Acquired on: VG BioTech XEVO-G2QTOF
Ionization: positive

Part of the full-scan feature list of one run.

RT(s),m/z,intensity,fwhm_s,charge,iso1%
702,565.159,1.5e2,12,-,-
702,100.074,1.4e2,6,-,-
703,349.177,4.4e2,15,-,-
703,254.154,3.0e2,6,-,-
703,122.923,1.8e2,5,-,-
704,104.110,2.1e2,7,-,-
704,589.422,1.9e2,7,-,-
704,385.195,1.6e2,7,-,-
704,198.149,1.6e2,8,-,-
704,102.073,1.2e2,7,-,-
706,351.193,4.3e2,7,-,-
706,112.018,2.0e2,6,-,-
706,187.126,2.0e2,9,-,-
706,231.100,1.6e2,19,-,-
706,255.157,1.2e2,9,-,-
706,391.299,1.2e2,5,-,-
706,138.994,2.0e2,7,-,-
706,202.174,1.7e2,16,-,-
706,275.123,1.6e2,9,-,-
706,837.507,1.4e2,7,-,-
706,109.022,1.4e2,7,-,-
706,409.159,1.3e2,3,-,-
707,637.412,4.3e2,7,-,-
707,413.173,1.7e2,3,-,-
707,369.204,1.3e2,7,-,-
707,183.986,3.7e2,8,-,-
707,354.410,2.9e2,7,-,-
707,637.401,2.7e2,9,-,-
707,275.127,1.9e2,16,-,-
707,345.040,1.5e2,7,-,-
707,114.091,1.2e2,4,-,-
708,100.076,2.3e2,30,-,-
708,170.093,1.3e2,4,-,-
708,281.295,1.2e2,11,-,-
708,441.263,1.1e2,17,-,-
708,129.065,1.1e2,6,-,-
709,381.161,2.5e2,7,-,-
709,102.091,1.9e2,2,-,-
709,638.416,1.7e2,10,-,-
709,399.193,1.2e2,4,-,-
709,207.160,1.2e2,5,-,-
710,130.156,2.6e2,10,-,-
710,471.288,2.2e2,6,-,-
710,837.489,1.4e2,6,-,-
711,335.194,3.6e2,7,-,-
711,813.485,2.4e2,6,-,-
711,234.966,2.1e2,12,-,-
711,180.990,2.1e2,17,-,-
711,813.519,1.5e2,6,-,-
711,235.184,1.4e2,5,-,-
713,367.187,2.9e2,6,-,-
713,570.346,2.8e2,6,-,-
713,181.984,1.4e2,5,-,-
714,335.204,3.1e2,9,-,-
714,515.855,3.0e2,5,-,-
714,136.020,2.8e2,6,-,-
714,365.166,2.7e2,5,-,-
714,482.292,1.8e2,9,-,-
714,425.158,1.8e2,9,-,-
714,1013.670,1.7e2,6,-,-
715,969.651,4.3e2,8,-,-
715,369.193,1.4e2,5,-,-
715,138.991,1.1e2,10,-,-
715,391.284,1.1e2,13,-,-
715,246.118,1.9e2,8,-,-
715,504.818,1.9e2,9,-,-
715,570.847,1.5e2,8,-,-
715,129.067,1.2e2,7,-,-
715,307.168,1.1e2,11,-,-
716,171.145,4.4e2,4,-,-
716,504.308,4.3e2,6,1,38
716,381.174,1.7e2,13,-,-
717,793.523,1.9e2,4,-,-
717,505.300,1.6e2,6,-,-
717,927.616,1.6e2,4,-,-
717,795.558,1.2e2,9,-,-
717,526.824,3.0e2,13,-,-
717,970.638,2.2e2,5,-,-
717,549.336,2.2e2,7,-,-
717,516.362,2.0e2,2,-,-
717,351.184,1.9e2,7,-,-
717,409.165,1.7e2,2,-,-
717,684.579,1.5e2,4,-,-
717,971.656,1.3e2,5,-,-
717,347.186,1.3e2,6,-,-
718,838.582,3.4e2,7,-,-
718,482.799,1.4e2,5,-,-
718,202.174,1.2e2,8,-,-
718,130.160,3.8e2,14,-,-
718,772.612,2.5e2,3,-,-
718,183.991,2.1e2,11,-,-
718,485.305,2.1e2,3,-,-
718,184.990,2.1e2,7,-,-
718,706.488,1.9e2,4,1,63
718,233.077,1.7e2,13,-,-
718,186.980,1.6e2,18,-,-
718,231.093,1.4e2,4,-,-
719,493.848,1.9e2,9,-,-
719,527.320,1.6e2,7,-,-
719,883.601,1.4e2,6,-,-
719,728.590,1.4e2,9,-,-
719,98.512,1.3e2,7,-,-
720,335.200,3.9e2,11,-,-
720,236.143,2.4e2,6,-,-
720,494.349,2.2e2,5,-,-
720,925.602,2.0e2,7,-,-
720,102.090,1.7e2,7,-,-
720,618.432,1.5e2,5,-,-
720,596.509,1.3e2,5,-,-
721,617.444,3.9e2,9,1,30
721,367.193,2.3e2,6,-,-
721,236.959,2.1e2,10,-,-
721,337.206,1.5e2,15,-,-
721,538.371,1.3e2,6,-,-
721,189.958,1.3e2,4,-,-
721,200.997,1.2e2,7,-,-
722,548.323,1.7e2,4,-,-
722,181.988,1.1e2,17,-,-
723,225.167,4.2e2,8,-,-
723,705.498,3.7e2,3,-,-
723,236.964,2.7e2,9,-,-
723,485.366,2.7e2,7,-,-
723,171.153,2.7e2,7,-,-
723,183.987,2.5e2,12,-,-
723,353.199,2.2e2,6,-,-
723,136.023,1.7e2,8,-,-
724,254.155,4.1e2,8,-,-
724,138.995,2.9e2,10,-,-
724,171.144,2.1e2,4,-,-
724,441.332,2.0e2,4,-,-
724,363.154,1.9e2,6,-,-
724,275.120,1.9e2,12,-,-
724,129.066,1.2e2,4,-,-
725,305.097,1.4e2,5,-,-
725,153.135,2.7e2,5,-,-
725,140.995,1.3e2,7,-,-
726,110.521,3.0e2,9,-,-
726,146.977,2.9e2,7,-,-
726,365.123,1.6e2,9,-,-
726,472.435,1.4e2,5,-,-
726,363.145,1.4e2,8,-,-
727,171.150,4.3e2,6,-,-
727,347.189,1.4e2,10,-,-
727,202.183,3.7e2,9,-,-
727,279.096,1.8e2,8,-,-
727,383.179,1.5e2,5,-,-
727,149.023,1.3e2,4,-,-
728,565.141,1.7e2,8,-,-
728,146.985,1.3e2,4,-,-
730,349.178,4.7e2,15,-,-
730,226.178,2.0e2,10,-,-
730,428.999,1.8e2,4,-,-
730,200.164,1.3e2,15,-,-
730,235.184,1.2e2,8,-,-
730,112.086,2.5e2,31,-,-
730,184.984,2.4e2,14,-,-
730,198.144,1.5e2,7,-,-
730,104.110,1.5e2,6,-,-
730,207.158,1.2e2,14,-,-
731,381.163,2.0e2,5,-,-
732,399.198,1.4e2,24,-,-
732,98.511,1.2e2,6,-,-
733,183.987,3.2e2,10,-,-
733,187.125,1.8e2,17,-,-
733,367.189,4.1e2,4,-,-
733,233.074,2.0e2,5,-,-
733,352.194,1.2e2,6,-,-
734,338.346,1.9e2,8,-,-
734,425.152,1.8e2,3,-,-
734,465.337,1.7e2,8,-,-
735,153.136,4.0e2,9,-,-
735,138.996,1.7e2,11,-,-
735,182.191,1.7e2,11,-,-
735,191.958,1.4e2,7,-,-
735,142.100,1.1e2,5,-,-
736,109.021,1.8e2,5,-,-
737,367.185,2.7e2,5,-,-
737,112.017,2.6e2,6,-,-
737,98.512,1.9e2,3,-,-
737,170.096,1.7e2,8,-,-
737,347.182,1.4e2,9,-,-
737,186.980,1.3e2,6,-,-
738,234.964,3.8e2,13,-,-
738,89.508,3.7e2,7,-,-
738,254.154,3.6e2,8,-,-
738,275.130,1.2e2,4,-,-
739,369.195,1.3e2,7,-,-
739,102.090,1.2e2,8,-,-
739,171.152,2.8e2,4,-,-
739,200.997,1.6e2,9,-,-
739,207.157,1.3e2,5,-,-
740,351.188,3.3e2,13,-,-
740,289.145,3.2e2,4,-,-
740,235.132,1.2e2,8,-,-
741,429.244,1.5e2,6,-,-
742,381.169,1.6e2,5,-,-
742,429.000,1.3e2,16,-,-
743,158.113,2.6e2,8,-,-
743,202.181,2.4e2,10,-,-
743,363.157,1.6e2,11,-,-
743,136.021,1.8e2,7,-,-
744,183.991,3.0e2,6,-,-
744,251.185,1.7e2,6,-,-
744,104.108,2.7e2,11,-,-
744,367.188,2.7e2,8,-,-
744,138.994,2.1e2,15,-,-
744,240.151,1.9e2,7,-,-
744,170.098,1.6e2,8,-,-
746,536.150,2.0e2,5,-,-
746,109.522,1.4e2,6,-,-
746,281.292,1.2e2,6,-,-
747,289.137,3.2e2,11,1,23
747,233.077,2.4e2,10,-,-
747,336.197,1.5e2,3,-,-
747,429.230,1.3e2,7,-,-
747,254.161,1.3e2,7,-,-
747,180.990,3.2e2,7,-,-
747,569.366,2.8e2,6,-,-
747,335.207,2.1e2,5,1,27
747,100.078,1.6e2,7,-,-
747,183.982,1.5e2,8,-,-
748,182.188,1.8e2,7,-,-
749,236.963,4.2e2,20,-,-
749,226.181,2.1e2,8,-,-
749,565.143,1.4e2,5,-,-
749,200.994,1.8e2,9,-,-
749,132.138,1.2e2,9,-,-
749,181.989,1.2e2,8,-,-
750,335.197,4.6e2,11,-,-
750,289.141,4.6e2,23,-,-
750,234.961,2.8e2,6,-,-
750,104.105,1.7e2,5,-,-
750,287.889,1.6e2,6,-,-
751,171.147,2.9e2,18,-,-
751,275.128,1.2e2,5,-,-
751,381.163,1.6e2,6,-,-
752,365.168,3.5e2,8,-,-
754,235.181,2.1e2,4,-,-
754,189.959,1.3e2,4,-,-
754,345.032,1.1e2,7,-,-
755,103.129,1.4e2,5,-,-
755,112.019,1.1e2,7,-,-
755,180.988,2.4e2,3,-,-
755,182.189,1.7e2,5,-,-
755,363.151,1.4e2,14,-,-
755,465.333,1.3e2,5,-,-
756,236.143,3.3e2,7,-,-
756,158.115,2.4e2,5,-,-
756,365.155,1.7e2,11,-,-
756,129.065,1.2e2,5,-,-
756,202.179,4.1e2,9,-,-
756,254.154,4.1e2,7,-,-
756,207.159,2.7e2,4,-,-
757,241.159,1.6e2,5,-,-
757,425.167,1.2e2,11,-,-
757,365.172,2.6e2,3,-,-
757,226.186,1.9e2,3,-,-
757,494.815,1.7e2,5,-,-
758,170.095,1.7e2,12,-,-
758,184.979,1.5e2,3,-,-
758,231.097,1.2e2,6,-,-
758,279.098,1.5e2,9,-,-
758,275.124,1.2e2,9,-,-
759,138.991,1.6e2,6,-,-
759,381.158,1.3e2,18,-,-
760,198.152,1.4e2,12,-,-
760,102.090,1.3e2,6,-,-
760,142.095,1.2e2,23,-,-
762,231.101,2.3e2,12,-,-
762,136.023,1.6e2,16,-,-
763,187.124,2.8e2,5,-,-
763,234.966,2.5e2,9,-,-
763,236.145,1.9e2,5,-,-
763,114.090,1.2e2,5,-,-
763,170.985,1.1e2,8,-,-
764,236.967,3.5e2,7,-,-
764,138.995,2.2e2,4,-,-
764,565.146,1.8e2,7,-,-
764,146.985,2.1e2,4,-,-
764,381.168,1.5e2,7,-,-
765,334.049,1.3e2,7,-,-
766,183.989,2.2e2,7,-,-
766,109.022,2.0e2,6,-,-
766,110.520,3.1e2,11,-,-
767,220.540,4.4e2,4,-,-
767,313.911,3.9e2,5,-,-
767,180.990,2.7e2,5,-,-
767,450.114,1.7e2,5,-,-
767,225.990,1.7e2,5,-,-
767,147.077,1.3e2,5,-,-
768,114.016,4.6e2,5,-,-
768,99.512,4.0e2,4,-,-
768,137.963,3.5e2,6,-,-
768,190.980,2.1e2,5,-,-
768,252.459,2.0e2,6,-,-
768,144.985,1.7e2,5,-,-
768,153.958,1.7e2,7,-,-
770,154.967,3.5e2,7,-,-
770,284.912,2.5e2,6,-,-
770,92.501,1.7e2,6,-,-
771,158.987,3.2e2,6,-,-
771,179.995,1.4e2,6,-,-
771,157.999,2.5e2,5,-,-
771,196.997,2.2e2,3,-,-
771,181.984,2.0e2,2,-,-
771,124.954,1.2e2,6,-,-
772,125.962,2.0e2,4,-,-
772,130.008,1.6e2,3,-,-
772,153.996,1.5e2,5,-,-
772,149.988,4.4e2,3,-,-
772,142.993,1.6e2,3,-,-
773,178.993,3.2e2,8,-,-
773,166.985,1.9e2,2,-,-
773,196.994,1.7e2,2,-,-
773,108.961,1.5e2,5,-,-
773,127.971,1.6e2,3,-,-
773,151.980,1.5e2,9,-,-
773,140.952,2.4e2,5,-,-
774,154.963,3.1e2,2,-,-
774,176.953,3.0e2,2,-,-
774,254.918,2.0e2,1,-,-
774,113.020,2.0e2,1,-,-
774,137.986,1.4e2,3,-,-
774,258.913,1.8e2,1,-,-
774,249.914,2.9e2,3,-,-
774,286.910,2.2e2,2,-,-
774,158.003,1.9e2,1,-,-
774,161.978,1.2e2,2,-,-
775,284.909,4.0e2,2,-,-
775,255.918,2.5e2,4,-,-
775,243.881,2.4e2,1,-,-
775,160.982,2.3e2,3,-,-
775,89.503,2.1e2,1,-,-
775,166.987,1.4e2,1,-,-
775,201.972,1.3e2,2,-,-
775,354.848,3.0e2,4,-,-
775,356.836,2.0e2,2,-,-
775,201.978,1.7e2,1,-,-
775,258.894,1.5e2,3,-,-
775,146.977,1.3e2,5,-,-
775,250.913,1.1e2,2,-,-
775,354.841,3.3e2,1,-,-
775,182.990,2.7e2,1,-,-
775,353.839,2.0e2,2,-,-
775,242.880,1.3e2,1,-,-
776,253.910,2.3e2,1,-,-
776,141.962,1.9e2,1,-,-
776,125.963,1.8e2,3,-,-
776,245.880,1.2e2,2,-,-
776,284.913,3.7e2,2,-,-
776,258.884,2.4e2,3,-,-
776,341.809,2.2e2,3,-,-
776,144.979,3.9e2,1,-,-
776,149.989,2.5e2,5,-,-
776,354.835,2.4e2,1,-,-
776,157.998,1.7e2,5,-,-
776,181.977,1.3e2,4,-,-
776,102.013,1.3e2,8,-,-
776,131.532,1.2e2,5,-,-
776,168.996,1.2e2,4,-,-
776,109.522,1.9e2,4,-,-
776,214.892,1.2e2,4,-,-
777,223.988,4.2e2,2,-,-
777,213.888,2.2e2,7,-,-
777,140.952,2.0e2,5,-,-
777,242.983,1.5e2,2,-,-
777,137.987,1.2e2,7,-,-
777,111.521,3.0e2,4,-,-
777,113.018,2.4e2,6,-,-
777,91.505,1.9e2,4,-,-
778,110.521,4.1e2,10,-,-
778,141.982,2.0e2,7,-,-
778,140.997,1.6e2,9,-,-
778,156.987,1.6e2,4,-,-
778,196.997,1.1e2,7,-,-
780,182.959,3.0e2,7,-,-
780,186.979,2.9e2,5,-,-
780,146.981,1.2e2,7,-,-
780,169.963,4.0e2,9,-,-
780,223.992,2.6e2,4,-,-
780,174.955,1.8e2,6,-,-
781,223.984,2.5e2,9,-,-
781,147.928,1.1e2,6,-,-
781,139.987,2.8e2,7,-,-
781,156.990,2.7e2,3,-,-
781,98.512,2.6e2,9,-,-
781,219.929,1.2e2,12,-,-
781,128.967,1.1e2,6,-,-
782,199.989,4.6e2,20,-,-
782,88.508,1.6e2,5,-,-
782,172.993,1.3e2,6,-,-
782,190.958,1.1e2,11,-,-
783,155.990,1.3e2,9,-,-
783,109.022,2.1e2,9,-,-
783,274.854,1.4e2,7,-,-
784,141.984,2.5e2,13,-,-
784,111.986,2.1e2,8,-,-
784,158.001,1.6e2,9,-,-
784,152.993,1.5e2,10,-,-
784,181.975,1.5e2,13,-,-
